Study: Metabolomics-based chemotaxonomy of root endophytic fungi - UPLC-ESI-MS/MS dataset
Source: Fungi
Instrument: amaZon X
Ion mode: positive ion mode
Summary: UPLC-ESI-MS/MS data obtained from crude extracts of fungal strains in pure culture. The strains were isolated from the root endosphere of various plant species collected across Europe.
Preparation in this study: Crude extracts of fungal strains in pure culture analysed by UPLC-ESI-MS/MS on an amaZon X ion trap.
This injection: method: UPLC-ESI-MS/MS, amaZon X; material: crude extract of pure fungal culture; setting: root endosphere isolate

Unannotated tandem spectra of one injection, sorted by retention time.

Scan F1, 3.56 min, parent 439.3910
# Peak m/z;rel_int
309.019;120
337.112;124
338.126;108
339.040;190
340.009;140
377.103;999
378.131;107
395.101;373
421.171;250
422.077;126

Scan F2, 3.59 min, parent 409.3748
# Peak m/z;rel_int
279.107;204
307.052;264
308.070;165
309.086;198
347.092;999
348.037;148
365.110;589
366.100;249
391.100;331
392.125;110

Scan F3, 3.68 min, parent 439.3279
# Peak m/z;rel_int
157.050;219
305.110;204
309.162;260
337.015;235
339.060;314
340.039;220
377.117;999
395.136;754
421.076;421
423.095;230

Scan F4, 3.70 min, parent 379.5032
# Peak m/z;rel_int
249.030;160
277.011;295
279.070;418
317.093;999
318.106;166
335.145;466
348.044;980
349.037;174
360.078;208
361.100;334

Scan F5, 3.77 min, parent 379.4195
# Peak m/z;rel_int
248.997;129
277.126;146
278.083;112
279.039;164
317.080;999
318.109;194
335.096;526
336.082;138
360.128;124
361.058;195

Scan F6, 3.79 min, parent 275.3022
# Peak m/z;rel_int
114.866;303
173.996;518
176.928;438
185.183;362
237.010;389
255.073;999
255.918;364
256.824;305
257.066;589
258.022;320

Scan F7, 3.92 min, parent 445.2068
# Peak m/z;rel_int
133.077;999
145.043;398
177.060;576
215.135;403
251.079;526
295.172;470
357.119;511
401.133;807
427.063;495
428.135;488

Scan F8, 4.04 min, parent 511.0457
# Peak m/z;rel_int
256.027;59
257.065;402
258.031;81
259.053;100
275.057;999
276.016;459
277.058;389
491.136;348
492.199;140
493.070;75

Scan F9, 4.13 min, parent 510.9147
# Peak m/z;rel_int
257.020;564
258.034;162
259.045;120
275.063;999
275.986;340
276.074;51
277.029;439
278.036;95
467.215;66
492.111;86

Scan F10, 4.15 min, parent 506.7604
# Peak m/z;rel_int
235.018;20
253.106;27
256.040;32
275.059;178
487.111;27
489.216;999
490.204;214
491.223;41

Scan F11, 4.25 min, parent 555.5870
# Peak m/z;rel_int
236.076;250
287.037;337
302.049;281
304.976;311
405.142;218
456.081;318
511.203;999
512.196;337
536.076;328
538.106;222

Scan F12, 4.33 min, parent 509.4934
# Peak m/z;rel_int
257.012;593
258.028;245
275.026;999
276.046;92
447.121;255
448.146;85
465.106;64
490.076;68
491.110;737
492.123;208
